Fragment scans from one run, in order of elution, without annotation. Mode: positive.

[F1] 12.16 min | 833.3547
```
151.075 (79);
181.086 (73);
189.091 (153);
219.102 (467);
220.104 (67);
231.101 (74);
249.112 (635);
250.114 (104);
279.122 (999);
280.128 (153);
328.130 (135);
329.136 (47);
369.171 (56);
381.172 (130);
399.181 (756);
400.183 (198);
417.192 (212);
418.193 (51)
```

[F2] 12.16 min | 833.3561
```
151.076 (77);
181.086 (100);
189.091 (145);
219.102 (460);
220.104 (44);
231.101 (51);
249.113 (566);
250.117 (88);
279.123 (999);
280.129 (132);
328.130 (146);
329.140 (50);
369.170 (48);
381.171 (109);
399.181 (829);
400.184 (210);
417.188 (217);
418.193 (82)
```

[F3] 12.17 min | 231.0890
```
128.059 (135);
141.069 (161);
142.079 (187);
144.056 (143);
145.064 (357);
157.062 (194);
158.070 (226);
159.085 (173);
173.061 (180);
186.074 (155);
187.076 (999);
188.083 (304);
189.085 (136);
198.067 (242);
201.056 (590);
202.060 (149);
202.095 (230);
216.075 (198)
```

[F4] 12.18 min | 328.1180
```
237.107 (51);
239.068 (106);
254.093 (400);
255.096 (205);
269.081 (62);
270.085 (420);
271.086 (91);
282.089 (147);
282.160 (71);
283.084 (68);
284.100 (96);
285.111 (725);
286.111 (98);
287.117 (55);
298.124 (125);
299.125 (91);
313.105 (999);
314.108 (161)
```

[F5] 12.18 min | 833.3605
```
151.075 (73);
181.087 (63);
189.092 (136);
219.102 (535);
220.104 (61);
231.105 (65);
249.112 (679);
250.116 (117);
279.122 (999);
280.124 (157);
328.129 (141);
329.134 (87);
369.170 (62);
381.165 (122);
399.179 (974);
400.183 (246);
417.188 (250);
418.188 (65)
```

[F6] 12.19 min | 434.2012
```
81.033 (91);
151.076 (760);
177.092 (92);
181.086 (549);
189.092 (513);
201.092 (171);
203.107 (152);
204.079 (131);
205.085 (92);
219.102 (999);
220.107 (151);
231.102 (243);
249.113 (198);
279.121 (102);
328.133 (146);
329.135 (89);
369.170 (99);
381.168 (122)
```

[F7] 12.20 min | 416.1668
```
151.076 (999);
174.067 (150);
181.086 (794);
189.091 (721);
201.091 (282);
203.104 (163);
204.079 (239);
219.103 (661);
231.102 (377);
233.116 (150);
261.113 (209);
298.119 (139);
313.108 (204);
328.131 (917);
329.137 (191);
341.139 (151);
350.150 (304);
381.169 (216)
```

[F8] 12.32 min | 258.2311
```
81.075 (57);
93.071 (57);
95.086 (138);
107.083 (48);
109.100 (190);
110.069 (51);
121.097 (102);
123.117 (266);
135.115 (240);
136.118 (39);
137.136 (42);
147.122 (61);
149.133 (999);
150.135 (123);
163.149 (47);
205.195 (279)
```

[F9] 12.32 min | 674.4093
```
149.142 (75);
191.060 (66);
205.196 (999);
206.197 (230);
221.186 (191);
222.220 (49);
223.221 (64);
240.231 (213);
249.106 (128);
258.243 (524);
258.291 (113);
259.256 (121);
279.122 (169);
329.133 (54);
355.175 (54);
367.225 (49);
399.175 (146);
417.194 (89)
```

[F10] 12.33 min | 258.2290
```
69.069 (38);
79.049 (34);
81.071 (45);
93.068 (51);
95.089 (70);
107.083 (93);
109.101 (219);
110.104 (45);
121.102 (34);
123.116 (372);
124.123 (40);
135.118 (260);
149.132 (999);
150.139 (105);
163.154 (34);
205.194 (347);
206.262 (35);
216.087 (34)
```

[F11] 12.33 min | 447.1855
```
81.033 (118);
181.087 (643);
182.093 (62);
204.078 (219);
205.082 (94);
207.102 (67);
219.101 (999);
220.105 (129);
231.101 (283);
232.104 (92);
233.122 (80);
249.108 (109);
261.115 (80);
279.128 (81);
358.142 (161);
368.164 (63);
380.162 (89);
411.185 (102)
```

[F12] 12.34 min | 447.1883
```
81.034 (67);
166.062 (95);
181.083 (609);
202.100 (77);
204.077 (240);
205.082 (60);
207.099 (58);
219.101 (999);
220.104 (166);
231.101 (279);
233.117 (101);
249.110 (132);
261.110 (130);
279.122 (62);
358.141 (208);
359.146 (85);
380.158 (139);
411.177 (106)
```

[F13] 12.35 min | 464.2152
```
81.034 (73);
181.086 (624);
182.089 (99);
197.081 (53);
204.076 (205);
205.084 (85);
207.101 (100);
219.103 (999);
220.105 (124);
231.101 (331);
233.116 (161);
234.117 (53);
249.110 (244);
261.115 (114);
279.124 (158);
358.143 (94);
380.155 (76);
411.176 (167)
```

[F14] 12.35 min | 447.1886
```
166.065 (67);
181.086 (718);
182.090 (66);
202.098 (62);
204.078 (266);
205.083 (58);
207.101 (74);
219.102 (999);
220.106 (151);
231.102 (342);
232.105 (55);
233.117 (111);
249.112 (131);
261.112 (119);
358.141 (279);
359.146 (112);
380.161 (122);
411.182 (92)
```

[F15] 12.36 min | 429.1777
```
166.064 (219);
181.087 (999);
219.096 (196);
231.104 (521);
233.114 (121);
261.110 (205);
328.129 (200);
337.130 (157);
344.132 (184);
358.138 (518);
359.151 (200);
365.139 (289);
368.159 (197);
380.169 (272);
381.148 (183);
396.157 (153);
411.182 (288);
412.185 (121)
```

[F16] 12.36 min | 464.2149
```
81.033 (63);
181.086 (789);
182.091 (101);
204.079 (222);
205.086 (90);
207.102 (115);
219.102 (999);
220.103 (230);
231.101 (261);
233.116 (124);
249.113 (207);
261.111 (152);
279.121 (103);
358.140 (115);
359.145 (81);
380.156 (72);
399.173 (73);
411.178 (144)
```

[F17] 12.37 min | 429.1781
```
181.086 (999);
182.092 (127);
219.103 (295);
221.082 (123);
231.102 (404);
233.116 (144);
261.115 (190);
328.129 (210);
344.133 (141);
358.139 (420);
359.149 (221);
365.134 (326);
368.161 (222);
380.160 (359);
381.138 (163);
396.153 (149);
399.178 (129);
411.177 (257)
```

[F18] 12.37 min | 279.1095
```
143.103 (39);
145.064 (130);
160.092 (37);
166.063 (63);
187.077 (77);
188.083 (529);
189.055 (126);
189.081 (130);
190.088 (45);
198.074 (43);
202.100 (40);
204.077 (999);
205.080 (97);
218.092 (79);
219.103 (492);
220.104 (78);
231.103 (343);
232.102 (100)
```

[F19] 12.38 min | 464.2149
```
81.033 (82);
181.086 (774);
182.088 (75);
204.078 (179);
205.086 (93);
207.100 (99);
219.102 (999);
220.104 (146);
231.101 (233);
233.118 (173);
249.112 (212);
261.110 (168);
279.122 (125);
358.139 (114);
380.156 (50);
399.181 (69);
411.178 (140);
429.196 (58)
```

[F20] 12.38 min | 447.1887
```
166.062 (58);
181.086 (698);
182.090 (77);
204.078 (243);
205.083 (65);
207.103 (57);
219.102 (999);
220.105 (132);
231.101 (342);
233.116 (121);
249.111 (119);
261.111 (125);
343.117 (53);
358.140 (366);
359.146 (110);
371.148 (55);
380.160 (129);
411.178 (129)
```

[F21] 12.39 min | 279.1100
```
145.062 (161);
159.081 (130);
160.082 (56);
175.076 (50);
181.088 (64);
187.078 (46);
188.084 (835);
189.055 (191);
189.088 (190);
202.097 (124);
203.067 (46);
204.078 (999);
205.082 (165);
218.092 (108);
219.100 (610);
220.104 (122);
231.103 (328);
232.104 (80)
```

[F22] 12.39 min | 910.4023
```
181.088 (21);
219.102 (112);
249.113 (92);
261.114 (25);
279.123 (984);
280.127 (172);
358.141 (26);
411.179 (32);
429.190 (592);
430.193 (171);
431.192 (23);
447.201 (999);
448.206 (260);
449.204 (49);
464.226 (109);
465.231 (26)
```

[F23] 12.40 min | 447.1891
```
81.033 (66);
181.086 (775);
182.090 (84);
202.099 (66);
204.079 (239);
205.083 (56);
219.102 (999);
220.106 (125);
231.101 (388);
233.117 (113);
249.112 (116);
261.111 (145);
343.116 (77);
358.140 (491);
359.147 (151);
371.149 (75);
380.162 (136);
411.179 (136)
```

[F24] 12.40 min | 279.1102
```
129.072 (36);
145.065 (79);
159.080 (93);
166.065 (37);
181.083 (62);
188.083 (642);
189.056 (163);
189.086 (223);
202.099 (64);
203.075 (41);
204.078 (999);
205.084 (124);
206.082 (44);
218.096 (40);
219.101 (609);
220.107 (72);
231.101 (372);
232.105 (86)
```

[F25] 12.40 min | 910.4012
```
181.088 (22);
219.102 (101);
249.112 (99);
261.113 (23);
279.123 (923);
280.126 (148);
358.141 (33);
411.179 (21);
429.189 (562);
430.195 (125);
431.195 (25);
447.201 (999);
448.205 (273);
449.210 (38);
464.229 (102);
465.232 (29)
```

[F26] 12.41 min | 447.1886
```
81.033 (73);
181.086 (744);
182.090 (86);
204.078 (245);
205.083 (66);
207.101 (55);
219.101 (999);
220.105 (126);
231.101 (349);
233.118 (124);
249.112 (114);
261.113 (135);
343.118 (63);
358.141 (478);
359.146 (151);
371.149 (64);
380.163 (134);
411.180 (129)
```

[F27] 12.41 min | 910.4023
```
181.088 (24);
219.101 (123);
249.111 (88);
279.122 (933);
280.126 (140);
358.137 (29);
411.178 (27);
429.191 (542);
430.194 (144);
431.201 (25);
447.201 (999);
448.204 (228);
449.208 (32);
464.225 (102);
465.228 (27)
```

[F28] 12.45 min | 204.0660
```
67.052 (87);
81.070 (134);
91.053 (120);
93.069 (104);
105.067 (103);
115.054 (180);
116.075 (92);
129.040 (242);
135.128 (81);
143.047 (175);
146.035 (296);
147.037 (78);
147.108 (78);
149.130 (111);
157.027 (999);
159.040 (194);
161.061 (257);
189.054 (825)
```

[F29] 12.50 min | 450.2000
```
83.051 (140);
151.072 (67);
177.089 (255);
181.084 (256);
182.090 (210);
195.065 (97);
203.105 (788);
204.101 (74);
205.083 (85);
219.102 (288);
220.104 (200);
221.115 (999);
222.118 (153);
231.101 (154);
232.109 (142);
233.107 (115);
359.155 (88);
381.206 (70)
```

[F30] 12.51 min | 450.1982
```
83.049 (142);
177.092 (208);
181.083 (122);
182.088 (105);
188.082 (77);
195.065 (133);
203.107 (999);
204.077 (90);
204.109 (133);
205.080 (77);
219.100 (183);
220.107 (161);
221.117 (897);
222.118 (254);
231.103 (103);
232.108 (96);
359.144 (97);
381.167 (73)
```

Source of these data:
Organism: Eremophila stenophylla
Mass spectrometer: micrOTOF-Q II
Sample: material: leaf extract; phylogenetic clade: h3; setting: eremean
Study: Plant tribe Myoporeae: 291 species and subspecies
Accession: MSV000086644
